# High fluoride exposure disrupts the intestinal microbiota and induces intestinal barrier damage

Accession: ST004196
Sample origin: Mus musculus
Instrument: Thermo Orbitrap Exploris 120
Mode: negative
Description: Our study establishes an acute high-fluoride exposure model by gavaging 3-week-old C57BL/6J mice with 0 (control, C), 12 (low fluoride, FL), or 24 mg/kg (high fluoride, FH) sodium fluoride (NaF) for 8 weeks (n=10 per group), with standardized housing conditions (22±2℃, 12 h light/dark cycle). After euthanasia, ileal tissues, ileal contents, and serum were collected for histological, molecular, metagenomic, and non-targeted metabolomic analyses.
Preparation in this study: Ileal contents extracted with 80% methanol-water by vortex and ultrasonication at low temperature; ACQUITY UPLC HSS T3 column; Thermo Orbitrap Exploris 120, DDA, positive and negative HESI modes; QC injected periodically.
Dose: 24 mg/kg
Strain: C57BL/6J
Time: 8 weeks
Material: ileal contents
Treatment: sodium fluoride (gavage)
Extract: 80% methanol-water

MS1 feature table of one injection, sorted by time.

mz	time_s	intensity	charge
666.839	35	1.3e6	-
553.021	35	1.2e6	-
629.973	35	1.2e6	-
860.844	35	1.2e6	1
530.865	35	1.2e6	-
756.983	35	1.1e6	-
854.825	35	1.1e6	-
734.826	35	9.6e5	-
784.989	35	9.5e5	-
636.983	35	8.7e5	-
704.969	35	8.5e5	-
840.943	35	7.6e5	-
852.976	35	7.4e5	-
710.984	35	7.0e5	-
698.862	35	7.0e5	-
802.813	35	6.8e5	-
380.005	35	6.7e5	-
501.008	35	6.7e5	-
824.970	35	6.7e5	-
755.854	35	6.5e5	-
568.995	35	6.5e5	-
687.867	35	5.7e5	-
846.958	35	5.7e5	-
630.873	35	5.6e5	-
870.797	35	5.3e5	-
830.986	35	5.3e5	-
938.788	35	4.7e5	-
433.021	35	4.6e5	-
642.997	35	4.4e5	-
724.871	35	3.8e6	1
513.040	35	3.3e6	1
620.844	35	3.0e6	-
552.857	35	3.0e6	-
358.023	35	2.9e6	1
581.028	35	2.8e6	1
808.832	35	2.7e6	1
688.832	35	2.7e6	-
290.036	35	2.6e6	1
128.959	35	2.5e6	-
484.870	35	2.5e6	-
756.819	35	2.2e6	-
426.011	35	2.2e6	-
649.015	35	2.1e6	1
493.999	35	1.8e6	-
461.027	35	1.8e6	-
529.014	35	1.7e6	-
664.989	35	1.6e6	1
824.805	35	1.5e6	-
561.987	35	1.4e6	-
732.976	35	1.2e6	-
697.960	35	1.2e6	-
800.964	35	1.1e6	-
892.792	35	1.0e6	-
577.960	35	9.5e5	-
645.947	35	9.2e5	-
441.985	35	9.2e5	-
713.934	35	9.1e5	-
944.806	35	8.4e5	-
772.957	35	8.4e5	-
509.973	35	7.7e5	-
704.806	35	7.4e5	-
312.018	35	7.3e5	-
244.031	35	6.9e5	-
763.842	35	6.8e5	-
765.946	35	6.8e5	-
721.861	35	6.6e5	-
622.843	35	6.4e5	-
868.951	35	6.2e5	-
766.848	35	5.9e5	-
664.870	35	5.9e5	-
373.997	35	5.9e5	-
732.857	35	5.7e5	-
196.947	35	5.6e5	-
778.972	35	5.5e5	-
266.932	35	4.7e5	-
789.846	35	4.6e5	-
758.819	35	4.6e5	-
416.882	35	2.0e6	-
597.002	35	1.7e6	-
348.895	35	1.4e6	-
393.040	35	1.2e6	-
257.065	35	7.4e5	-
747.869	35	7.3e5	-
636.818	35	6.5e5	-
695.855	35	6.4e5	-
772.792	35	6.0e5	-
690.831	35	5.7e5	-
307.997	36	3.9e6	-
375.984	36	2.9e6	-
335.008	36	2.7e6	-
443.972	36	2.3e6	-
402.995	36	2.2e6	-
511.959	36	1.8e6	-
470.983	36	1.6e6	-
459.945	36	1.1e6	-
486.957	36	8.3e5	-
327.969	36	3.5e6	-
349.023	36	3.5e6	-
267.021	36	3.0e6	-
240.010	36	2.8e6	-
395.956	36	2.2e6	-
417.011	36	2.1e6	-
617.154	36	1.4e6	-
523.089	36	1.3e6	-
281.086	36	1.0e6	-
394.044	36	6.9e5	-
685.141	36	6.6e5	-
259.982	36	3.5e6	-
272.086	36	3.5e6	-
186.038	36	3.1e6	-
258.070	36	2.6e6	-
231.059	36	2.2e6	-
360.045	36	2.1e6	-
299.096	36	2.0e6	-
847.193	36	1.8e6	-
194.103	36	1.4e6	-
563.182	36	1.4e6	-
873.271	36	1.2e6	-
414.016	36	1.2e6	-
320.100	36	1.1e6	-
503.161	36	9.4e5	-
200.017	36	8.3e5	-
795.180	36	8.2e5	-
354.047	36	8.0e5	-
268.104	36	4.3e5	-
858.215	36	3.8e6	-
334.125	36	2.8e6	-
446.150	36	2.7e6	-
265.047	36	2.3e6	-
279.026	36	2.2e6	-
797.266	36	2.2e6	-
338.990	36	2.0e6	-
770.255	36	1.4e6	-
79.025	36	1.1e6	-
425.039	36	9.1e5	-
273.112	36	9.0e5	-
214.033	36	8.9e5	-
237.987	36	7.6e5	-
161.056	36	6.0e5	-
496.177	36	5.6e5	-
696.162	36	5.4e5	-
811.282	37	3.6e6	-
937.223	37	3.5e6	1
665.213	37	3.2e6	1
417.999	37	2.8e6	-
293.041	37	2.7e6	-
227.077	37	2.5e6	-
460.166	37	2.4e6	1
473.161	37	2.4e6	-
101.024	37	2.2e6	-
327.140	37	2.1e6	-
534.110	37	1.9e6	-
286.977	37	1.5e6	-
396.018	37	1.3e6	-
423.132	37	1.2e6	-
269.087	37	1.1e6	-
74.025	37	1.1e6	-
543.016	37	8.8e5	-
202.083	37	8.6e5	-
125.007	37	8.4e5	-
433.056	37	8.3e5	-
784.271	37	7.5e5	-
302.135	37	6.7e5	-
608.202	37	5.5e5	-
343.124	37	5.4e5	-
161.045	37	3.2e6	-
119.035	37	2.9e6	-
341.108	37	2.6e6	1
113.024	37	2.6e6	-
812.264	37	2.1e6	-
613.119	37	2.1e6	1
344.101	37	1.8e6	-
521.032	37	1.8e6	-
952.280	37	1.7e6	-
71.014	37	1.6e6	-
87.804	37	1.4e6	-
205.082	37	1.3e6	-
642.190	37	1.3e6	-
624.065	37	1.2e6	-
312.093	37	1.1e6	-
293.098	37	1.0e6	-
738.133	37	9.6e5	-
175.072	37	9.3e5	-
649.229	37	9.3e5	-
364.091	37	8.3e5	-
769.177	37	8.3e5	-
328.962	37	8.2e5	-
627.133	37	6.3e5	-
164.038	37	6.2e5	-
562.197	37	5.9e5	-
694.236	37	5.9e5	-
181.965	37	3.9e6	-
326.109	37	3.2e6	1
474.146	37	2.7e6	1
848.186	37	2.6e6	1
468.139	37	2.3e6	-
411.074	37	1.6e6	-
183.963	37	1.4e6	-
374.035	37	1.3e6	-
143.035	37	1.2e6	-
665.174	37	9.4e5	-
318.049	37	8.7e5	-
929.303	37	7.4e5	-
88.040	37	5.8e5	-
102.957	37	5.2e5	-
328.124	37	4.4e5	-
605.153	38	1.6e6	-
395.095	38	1.6e6	-
305.064	38	1.5e6	-
716.151	38	1.2e6	-
841.165	38	7.6e5	-
307.114	38	7.3e5	-
554.099	38	4.6e5	-
775.171	38	2.3e6	1
524.081	38	1.8e6	-
357.103	38	1.6e6	-
502.176	38	1.5e6	-
767.251	38	1.1e6	-
277.069	38	1.0e6	-
320.065	38	9.9e5	-
900.185	38	8.3e5	-
174.088	38	7.9e5	-
526.078	38	6.9e5	-
438.128	38	6.9e5	-
233.077	38	1.8e6	-
878.204	38	1.6e6	-
553.153	38	1.2e6	-
339.896	38	1.1e6	-
263.083	38	1.0e6	-
808.238	38	8.3e5	-
277.051	38	6.8e5	-
856.287	38	6.7e5	-
418.112	38	6.7e5	-
697.203	38	5.7e5	-
686.134	38	2.9e6	-
187.038	38	2.1e6	-
636.197	38	1.5e6	-
213.017	38	1.4e6	-
678.212	38	1.1e6	-
733.216	38	1.0e6	-
71.014	38	9.9e5	-
341.894	38	8.1e5	-
955.288	38	7.1e5	-
358.092	38	7.0e5	-
317.053	38	6.4e5	-
408.117	38	5.9e5	-
274.104	39	3.6e6	-
650.213	39	3.0e6	1
319.079	39	2.7e6	-
542.084	39	2.6e6	1
719.200	39	2.2e6	1
970.290	39	2.2e6	1
349.090	39	2.2e6	-
392.086	39	2.1e6	-
275.053	39	1.6e6	-
219.098	39	1.3e6	-
300.061	39	1.2e6	-
231.045	39	1.0e6	-
375.113	39	9.2e5	-
131.035	39	8.3e5	-
895.268	39	8.0e5	-
351.087	39	6.9e5	-
189.035	39	6.8e5	-
218.040	39	6.1e5	-
307.061	39	5.6e5	-
308.098	39	3.3e6	-
239.077	39	2.6e6	-
245.042	39	2.3e6	-
378.106	39	2.1e6	-
399.118	39	2.0e6	-
537.166	39	2.0e6	-
699.218	39	1.7e6	-
688.131	39	1.3e6	-
535.150	39	1.2e6	-
670.207	39	1.1e6	-
321.076	39	9.7e5	-
136.007	39	9.7e5	-
324.983	39	8.0e5	-
229.012	39	7.8e5	-
778.272	39	6.8e5	-
264.072	39	6.6e5	-
517.162	39	5.3e5	-
250.093	39	5.0e5	-
702.109	39	4.5e5	-
229.048	39	2.9e6	-
124.991	39	2.5e6	-
175.047	39	1.8e6	-
280.103	39	1.5e6	-
247.058	39	1.4e6	-
200.967	39	1.2e6	-
609.187	39	1.2e6	-
152.002	39	1.2e6	-
829.151	39	1.1e6	-
197.022	39	9.8e5	-
260.979	39	8.9e5	-
258.982	39	8.8e5	-
953.283	39	7.0e5	-
433.112	39	7.0e5	-
259.012	39	5.5e5	-
132.041	39	4.9e5	-
167.836	39	4.7e5	-
293.081	40	2.1e6	-
164.836	40	2.0e6	-
135.030	40	2.0e6	-
327.092	40	1.8e6	-
436.112	40	1.8e6	-
157.036	40	1.3e6	-
294.083	40	1.1e6	-
129.019	40	1.1e6	-
507.155	40	6.5e5	-
756.192	40	5.5e5	-
467.107	40	5.3e5	-
451.103	40	4.8e5	-
191.056	40	3.4e6	1
387.070	40	2.3e6	-
604.172	40	2.0e6	-
201.017	40	1.5e6	-
268.075	40	1.5e6	-
771.240	40	1.4e6	-
299.098	40	1.3e6	-
679.214	40	1.2e6	-
680.213	40	9.9e5	-
253.049	40	8.4e5	-
362.021	40	6.9e5	-
213.984	40	6.6e5	-
122.975	40	5.8e5	-
215.117	40	5.3e5	-
80.975	40	3.0e6	-
77.911	40	1.6e6	-
237.061	40	1.4e6	-
187.019	40	1.3e6	-
371.119	40	1.1e6	-
928.276	40	9.2e5	-
598.165	40	8.9e5	-
269.054	40	8.6e5	-
317.109	40	7.2e5	-
290.099	40	7.2e5	-
375.069	40	7.1e5	-
506.209	40	6.9e5	-
78.919	40	6.9e5	-
158.846	40	5.9e5	-
315.093	40	5.5e5	-
78.022	40	4.9e5	-
155.002	40	4.4e5	-
613.070	40	4.2e5	-
766.224	40	3.4e6	-
509.127	40	3.4e6	1
866.190	40	2.5e6	1
88.988	40	1.7e6	-
134.865	40	1.4e6	-
196.811	40	9.6e5	-
726.118	40	7.7e5	-
687.137	40	7.1e5	-
169.834	40	6.7e5	-
537.122	40	6.0e5	-
258.074	40	5.2e5	-
316.114	40	5.0e5	-
193.815	41	2.7e6	-
177.040	41	2.1e6	-
605.193	41	1.5e6	-
198.808	41	1.3e6	-
346.965	41	1.2e6	-
215.103	41	1.0e6	-
442.119	41	1.0e6	-
459.137	41	7.8e5	-
200.805	41	7.4e5	-
320.015	41	7.1e5	-
203.798	41	7.1e5	-
519.156	41	5.2e5	-
334.125	41	5.1e5	-
80.917	41	4.8e5	-
303.920	41	4.7e5	-
471.135	41	4.6e5	-
863.242	41	3.5e6	1
227.103	41	2.1e6	-
82.972	41	1.8e6	-
105.019	41	1.7e6	-
278.054	41	1.3e6	-
400.945	41	1.0e6	-
136.863	41	6.8e5	-
252.018	41	4.7e5	-
110.975	41	2.3e6	-
247.093	41	2.3e6	-
260.088	41	1.7e6	-
449.106	41	1.3e6	-
166.018	41	7.6e5	-
263.080	41	5.7e5	-
320.101	41	4.5e5	-
337.125	41	4.4e5	-
280.051	41	4.3e5	-
231.098	42	3.6e6	-
317.064	42	2.2e6	-
333.095	42	2.2e6	-
223.046	42	1.4e6	-
248.077	42	1.2e6	-
284.054	42	1.1e6	-
329.109	42	1.1e6	-
304.114	42	1.1e6	-
361.090	42	1.1e6	-
480.113	42	9.9e5	-
